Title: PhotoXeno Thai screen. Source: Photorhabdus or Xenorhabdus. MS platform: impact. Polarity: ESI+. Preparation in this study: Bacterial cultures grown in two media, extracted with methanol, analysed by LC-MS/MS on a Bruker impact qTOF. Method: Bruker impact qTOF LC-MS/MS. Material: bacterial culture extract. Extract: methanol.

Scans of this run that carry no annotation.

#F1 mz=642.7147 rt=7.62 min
strong (>30%): 133.0853 124.0803 177.1120 102.0664
medium (5-30%): 146.0932 155.0986 221.1381 168.1069 199.1251 243.1517 276.1591 166.0897 144.0764 190.1201 188.1030 265.1644 117.0909 131.0701 309.1898 254.1425 210.1160 232.1285

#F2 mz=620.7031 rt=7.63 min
strong (>30%): 133.0853 177.1122 124.0801 102.0665 146.0934
medium (5-30%): 221.1380 155.0989 199.1247 276.1587 168.1064 166.0891 188.1028 265.1653 144.0767 243.1509 190.1202 210.1167 117.0902 291.1841 254.1414 175.0962 178.1143

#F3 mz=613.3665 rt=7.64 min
strong (>30%): 133.0853 102.0665 124.0800 177.1120
medium (5-30%): 146.0935 144.0763 166.0903 276.1596 155.0991 334.1661 188.1033 117.0906 210.1160 221.1378 168.1080 190.1210 131.0688 134.0896
weak (<5%): 232.1290 193.1100 157.0847 320.1240

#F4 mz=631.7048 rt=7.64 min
strong (>30%): 133.0850 102.0664 312.1567 124.0800 146.0927 177.1120
medium (5-30%): 155.0993 356.1477 276.1597 144.0759 166.0898 313.1605 168.1076 134.0888 221.1382 117.0906 147.0792 199.1262 188.1036 131.0695 192.1003 113.0579

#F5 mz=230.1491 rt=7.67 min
strong (>30%): 124.0753 105.0693 129.0704
medium (5-30%): 128.0603 115.0528 127.1111 125.0726 139.0992 146.0978 138.0892 103.0533 109.1000 156.0799 182.0977 155.0601 96.0797 155.0873 126.0879 131.0830 199.1227 184.0772 122.0552

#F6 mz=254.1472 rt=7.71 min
strong (>30%): 179.0842 178.0771 105.0322
medium (5-30%): 134.9547 101.9488 140.0735 235.1238 168.0804 177.0673 137.0463 141.0709 123.0912 155.0613 102.9276 128.1061 225.1362 144.0825 251.2502 97.0263 157.0895 210.1258 210.0926

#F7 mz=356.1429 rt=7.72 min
strong (>30%): 276.1591 230.1545 147.0798 105.0679 129.0688
medium (5-30%): 277.1609 139.0995 146.0963 297.1041 117.0688 119.0841 315.1130 148.0835 199.0852 220.0901 232.1322 124.0746 164.1075 196.1125 166.9948 120.0798 128.0612

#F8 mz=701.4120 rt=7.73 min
strong (>30%): 133.0854 124.0799 102.0664 146.0935
medium (5-30%): 177.1122 144.0764 166.0900 188.1027 168.1052 221.1388 155.0995 117.0906 210.1146 199.1250 276.1566 115.0740 254.1460 131.0682
weak (<5%): 175.0966 232.1321 190.1190 235.7919

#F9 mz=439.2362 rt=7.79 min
strong (>30%): 439.2401 276.1400 292.1692 145.0878 172.1107 190.1229 228.1385 266.1540 131.0514 146.0950 131.0849 147.0806 293.1720 250.1274 129.0684
medium (5-30%): 202.1220 229.1412 119.0724 210.1261 187.1232 258.1325 105.0698

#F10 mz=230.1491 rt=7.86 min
strong (>30%): 124.0748 129.0682 115.0528 105.0702 156.0792 146.0956
medium (5-30%): 128.0610 230.1512 181.0987 184.1103 170.0963 228.1434 117.0710 167.0713 112.0748 130.0657 147.0792 154.0699 227.1546 200.1051 136.9846 157.0805

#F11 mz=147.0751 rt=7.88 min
strong (>30%): 128.0608 103.0532 130.0656 117.0580 118.0630
medium (5-30%): 129.0689 99.9988 106.9714 144.0816 127.0542 102.9694 105.0687 105.0426 131.0737 128.9593 104.0605 100.9969 100.0223 119.0528 121.0643 128.9734 132.0819

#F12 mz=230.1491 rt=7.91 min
strong (>30%): 129.0691 124.0747 105.0680 156.0823 115.0530 181.0947 128.0627 182.0967 184.1132 105.0319 147.0883 152.0616 192.0887 125.0723 149.1085 212.1090
medium (5-30%): 104.0601 101.0109 130.0666 144.0810 145.0625 155.0621

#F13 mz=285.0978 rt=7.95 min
strong (>30%): 214.1584 220.0884
medium (5-30%): 172.1121 215.1615 221.0910 226.1590 268.2051 235.1116 205.1002 162.1276 177.1502 203.0866 192.0941 243.1861 281.1293
weak (<5%): 134.0949 283.1483 206.1034 123.1041 135.1027 265.0406 269.2094

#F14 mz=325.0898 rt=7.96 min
strong (>30%): 228.1379 286.1064 152.9478 311.1175 129.0708 105.0681 305.1624 120.0812 203.0878 325.0923 105.0333 297.0681 285.1056 163.0867 147.0810 287.1090 232.1116 125.0253 156.0788 110.0936 134.9783 130.0631

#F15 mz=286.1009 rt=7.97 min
strong (>30%): 230.0959 214.1591 284.0945 258.0925 134.0960 256.0993 162.1279 257.1074 172.1119 108.0802
medium (5-30%): 203.0844 155.0606 202.0775 122.0956 192.0904 221.0907 135.1033 136.1111 154.0653 231.0983 135.0912 179.0628

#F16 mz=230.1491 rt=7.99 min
strong (>30%): 124.0744 105.0693
medium (5-30%): 146.0944 115.0533 131.0834 156.0812 228.1374 129.0699 125.0744 96.0798 95.0593 210.0896 158.0455 200.1048 198.0475 128.0606 184.1137 103.0519 191.0856 117.0695 140.0479 227.1515

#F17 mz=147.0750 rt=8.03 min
strong (>30%): 130.0644 128.0619 131.0701 117.0567 118.0635 129.0701 103.0535 127.0513
medium (5-30%): 121.0393 144.0800 132.0729 119.0829 132.0528 105.0434 121.0258 100.0758 135.1038 131.0143 111.0423 145.0831 104.0560 102.9292

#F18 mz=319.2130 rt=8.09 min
strong (>30%): 248.1430 157.0878 105.0321 172.1112 185.1198 211.1368 232.1136
medium (5-30%): 249.1443 228.1379 170.0948 319.2174 167.0257 117.0686 210.1290 156.0813 253.0783 129.0657 147.0787 158.0941 247.0982 196.1113 276.1403

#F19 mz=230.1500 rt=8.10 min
strong (>30%): 155.0603 128.0612 154.0647 127.0537 115.0538 129.0686 156.0803 182.0962
medium (5-30%): 228.1013 172.1122 153.0566 200.1066 155.0820 144.0801 145.0647 184.1113 122.0593 172.0751 105.0323 116.0573 203.0845 130.0691

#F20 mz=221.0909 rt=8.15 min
strong (>30%): 115.0535 105.0325 193.1010 203.0855
medium (5-30%): 178.0777 143.0485 194.1041 116.0569 202.0769 179.0806
weak (<5%): 106.0355 204.0886 192.0930 149.0228 191.0851 144.0527

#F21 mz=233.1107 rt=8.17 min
strong (>30%): 138.0543 128.0605 186.0907 154.0639 155.0614 199.0990 105.0328 127.0542 115.0536 183.0997 110.0593 130.0717 157.0846
medium (5-30%): 129.0694 229.1059 173.1150 156.0813 145.0632 116.0568 201.1099 139.0568 156.0622

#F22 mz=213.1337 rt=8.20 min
strong (>30%): 135.0909 198.1142 128.0611 121.0759 183.0918 129.0690 197.1077 98.0585 122.0821 143.0719
medium (5-30%): 211.1240 120.0674 115.0534 163.1228 136.0947 154.0723 118.0651 170.0968 156.0814 96.0802 130.0663 124.0749

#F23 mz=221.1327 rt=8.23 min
strong (>30%): 115.0526 105.0325
medium (5-30%): 178.0770 149.0238 191.0844 202.0783 192.0917 203.0852 103.0543 107.0847 163.1474 143.0498 189.0684 104.0476 95.0855 135.0425 116.0577 193.1028 144.0809 179.0799 165.0692 133.9608

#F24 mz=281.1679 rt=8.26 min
strong (>30%): 220.0878 192.0927 191.0858 203.0853
medium (5-30%): 202.0766 221.0932 204.0915 193.0951 205.1001 219.0799 105.0325 235.1110 142.0416 190.0775 252.0627 144.0443
weak (<5%): 155.0599 105.0673 281.1714 115.0536 95.0847 178.0771

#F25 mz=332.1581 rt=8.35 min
strong (>30%): 230.0960 105.0691 313.1391 223.1233 332.1618 162.0939 179.9648 237.1397 185.1659
medium (5-30%): 101.9485 213.1597 134.9561 105.0325 283.1438 286.1503 276.1009 159.0451 284.1678 118.0645 244.1127 129.9550 96.0778

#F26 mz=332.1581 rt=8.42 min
strong (>30%): 332.1629 144.0449
medium (5-30%): 179.9625 218.1552 115.0544 242.1159 285.1431 101.9501 175.0397 147.1127 152.9556 162.0908 197.9758 105.0310 170.0721 210.1132 219.1602 315.2753 130.0654 245.1117 128.0806 182.0976

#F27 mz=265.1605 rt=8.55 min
strong (>30%): 130.0644
medium (5-30%): 117.0690 131.0664 192.0894 222.1272 144.0792 220.1006 115.0544 134.9537 244.1129 218.1184 103.0514 105.0689 191.0858 116.0564 131.0858 172.0776 185.1085 148.9902 97.9648 248.1641 98.1070

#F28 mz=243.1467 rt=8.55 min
strong (>30%): 120.0799 226.1225 202.0789 130.0631 198.1282 98.0589 192.0919
medium (5-30%): 118.0659 128.0636 221.1171 203.0848 239.2026 154.0712 162.9747 171.1148 115.0528 153.8987 198.0946 170.0962 168.9159 172.1117 219.1146

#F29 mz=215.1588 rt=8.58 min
strong (>30%): 95.0850 213.1392 129.0675 124.0761 191.0861 153.1145 135.0921 98.0582 126.0324 143.0705
medium (5-30%): 128.0601 127.0365 138.0888 105.0694 212.1356 120.0679 121.0749 166.1206 110.0589 120.0856 137.1062 155.0613

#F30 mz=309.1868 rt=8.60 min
strong (>30%): 129.0689 147.0799 105.0688 163.0990 146.0958
medium (5-30%): 176.1070 100.0749 144.0796 174.1281 145.0881 130.0717 120.0796 117.0688 162.0913 292.1696 128.0631 119.0843 164.1047 250.1585 158.0965 239.1553 239.1180

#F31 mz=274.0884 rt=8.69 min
strong (>30%): 228.1384 117.0690 256.0829 200.0703 115.0534 172.0760
medium (5-30%): 229.1447 145.0641 200.0200 150.0372 232.1333 152.0162 198.0405 144.0804 146.0958 190.0688 200.1068 208.0791 238.0716 129.0690 137.0414 158.0964

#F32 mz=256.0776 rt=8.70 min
strong (>30%): 101.9481 140.1057 103.0523 129.0695 150.0377 107.0840 179.9637 134.9556 170.0975 97.0089 115.0536 208.0822 152.0151 117.0728 137.0417 113.0424 242.1541 161.1074 95.0845 122.0677 209.1122 220.0888

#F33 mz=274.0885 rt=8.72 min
strong (>30%): 256.0827 117.0690 228.1383 150.0365 200.0197 152.0158 198.0406
medium (5-30%): 232.1331 190.0681 238.0715 115.0533 208.0793 229.1428 200.0708 137.0409 129.0688 145.0644 158.0967 146.0957 172.0764 257.0851 105.0690

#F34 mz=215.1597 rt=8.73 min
strong (>30%): 110.0595 191.0860 98.0602 166.1211 131.0505 103.0535 128.0630 129.0683 132.0541 105.0329 153.1153 152.0648 115.0533 192.0918 138.0572 118.0260 138.0911 164.1554 202.0765
medium (5-30%): 167.1261 170.0944 122.0829

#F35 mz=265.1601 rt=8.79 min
strong (>30%): 191.0865 95.0834 246.0577 191.1209 260.0649
medium (5-30%): 222.0838 115.0516 202.0760 203.9905 246.0944 262.2521 97.9673 181.0741 192.0930 220.0862 219.1245 162.1281 142.0445 97.0067 99.0766 135.0448 152.0172

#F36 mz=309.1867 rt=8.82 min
strong (>30%): 129.0690 136.9735 100.0739 147.0794 146.0976 163.0988 167.0604 128.0617 130.0665
medium (5-30%): 188.1071 214.0312 290.0701 152.9438 105.0699 210.1292 244.1082 134.0952 131.0695 162.0906 292.0782 145.0866 159.0698

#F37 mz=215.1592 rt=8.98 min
strong (>30%): 212.0522
medium (5-30%): 191.0853 184.0343 213.0548 213.1371 211.1484 98.0591 180.0829 166.0630 136.0977 115.0522 167.0737 138.1311 210.0385 179.0721 189.0680 140.9929 163.1020 144.0804 151.0538 151.0861 211.0434

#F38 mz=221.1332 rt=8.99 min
strong (>30%): 191.0856 134.9551 135.0917 192.0940
medium (5-30%): 105.0681 136.0990 204.0966 147.0273 190.0770 149.1049 105.0455 189.0685 115.0551 135.1219 148.0970 120.0814 165.0694 203.0836 123.0875 191.1125 178.1433 110.0665

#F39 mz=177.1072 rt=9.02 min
strong (>30%): 101.0027 116.0047 120.0793 107.0583 129.0650 103.0530 118.0616 144.0708 109.0898 117.0700 119.0878 132.0798 132.0463 174.0892 122.0941 152.1007 137.0892 139.1000 106.0696 128.1407 95.0667 165.0700

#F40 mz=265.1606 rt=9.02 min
strong (>30%): 246.1275 219.1047 220.1113 229.1007 218.0965 115.0535 104.0485 230.0967
medium (5-30%): 128.0612 203.0836 228.0926 202.0786 244.1112 231.1030 247.1304 168.0796 245.1184 232.1116 141.0687 130.0642 204.0889 191.0843

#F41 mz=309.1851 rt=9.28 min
strong (>30%): 188.1069 146.0958 129.0689 105.0689
medium (5-30%): 103.0528 110.0588 131.0734 189.1103 121.0646 147.0791 186.0909 112.0752 136.9749 117.0692 145.0637 290.1551 199.0986 136.0993 128.0617 119.0865 172.0770 174.0876

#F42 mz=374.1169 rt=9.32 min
strong (>30%): 356.1098 268.2635
medium (5-30%): 357.1143 269.2663 358.1118 374.1217 264.1381
weak (<5%): 292.1729 167.1532 114.1267 212.0550 97.0994 185.1644 211.2058

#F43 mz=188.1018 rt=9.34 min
strong (>30%): 131.0713 146.0956 163.0872 164.1082 128.0609 126.9668 99.0667 130.0640 120.0790 172.1112 150.0928
medium (5-30%): 128.9370 125.0121 129.0679 134.0951 161.1063 97.9686 105.0413 119.0820 186.0916 174.0905 128.1026

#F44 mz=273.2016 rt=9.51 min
strong (>30%): 232.1331
medium (5-30%): 131.0852 129.0695 233.1366 126.0899 212.1306 103.0529 120.0786 180.0823 108.0796
weak (<5%): 99.9826 95.0834 131.0511 154.0860 113.1140 128.0621 193.1318 123.0048 197.1071 230.0968 197.1278 130.0678

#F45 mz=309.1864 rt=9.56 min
strong (>30%): 258.1275 243.1043
medium (5-30%): 259.1313 306.1305 244.1094 307.1342 256.1123
weak (<5%): 180.0811 260.1353 153.0684 242.0960 245.1144 203.0853 223.0983 257.1185 241.1070

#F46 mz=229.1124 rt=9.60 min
strong (>30%): 146.0966 200.1082 129.0690
medium (5-30%): 125.0713 156.0816 131.0727 105.0680 128.0610 136.0989 153.1084 180.0797 121.0744 105.0335 150.0904 130.0653 142.0206 148.0785 201.1139 224.1052 107.0016 152.9450 118.9411

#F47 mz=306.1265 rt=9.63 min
strong (>30%): 258.1278 243.1039 136.9738 306.1292
medium (5-30%): 259.1309 244.1111 147.0808 129.0712 163.0999 134.9552 118.0645 162.0940 146.9957 245.1134 220.1118 105.0668 249.0498 304.1475 152.9475 221.1183 111.0724 258.1744

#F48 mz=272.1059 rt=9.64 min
strong (>30%): 232.1334
medium (5-30%): 129.0689 233.1369 197.1084 156.0800 128.0613 131.0839 146.0959 126.0903 154.0855 164.1084 105.0697 170.0971 120.0819
weak (<5%): 139.0393 180.0820 193.1352 132.0874 110.0934 98.0213 136.9725 115.0533

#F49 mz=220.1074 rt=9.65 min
strong (>30%): 191.0855 192.0930 202.0761 220.1111 134.9555 178.0758 203.0858
medium (5-30%): 147.0669 179.0829 146.0193 101.0247 122.0607 144.0753 217.1264 116.0543 173.0274 134.0974 164.9421 207.0302 141.0226 143.0696 193.0939

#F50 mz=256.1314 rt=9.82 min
strong (>30%): 182.0636 126.0005
medium (5-30%): 238.1264 180.0840 140.0161 183.0667 220.1144 121.0098 239.1278 98.9888 97.0088 154.0651 194.0975 137.0419
weak (<5%): 164.0526 128.0152 120.0820 191.0762 101.9482 184.0593 112.0212 167.0732

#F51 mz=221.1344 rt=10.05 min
strong (>30%): 191.0850
medium (5-30%): 192.0930 178.0791 136.9504 149.0199 172.1193 142.0412 115.0529 107.0482 134.9546 108.0131 140.0347 163.0783 202.0784 155.0625 95.0837 137.0591 140.9630 177.9189 139.1246 130.0802 133.0871

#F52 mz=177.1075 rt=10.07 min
strong (>30%): 105.0685 95.0843 101.0021 161.1324 119.0875 164.1062
medium (5-30%): 132.0844 133.1062 95.0160 131.0831 110.0409 96.9340 115.0547 116.9658 128.0623 108.0767 130.0666 117.0610 107.0854 129.0735 143.9756 160.0885

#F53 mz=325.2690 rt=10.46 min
strong (>30%): 244.1118 322.1591 243.1042
medium (5-30%): 323.1624 245.1148 166.0650 167.0726
weak (<5%): 242.0970 246.1190

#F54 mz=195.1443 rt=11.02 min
strong (>30%): 98.0586 108.0791 164.1084
medium (5-30%): 141.9782 124.1106 96.0795 121.0780 101.0781 154.0716 106.9907 191.0854 120.0801 107.0847 153.0654 118.0728 132.0856 179.0389 134.9590 151.0902 165.0681 126.0408 127.9531
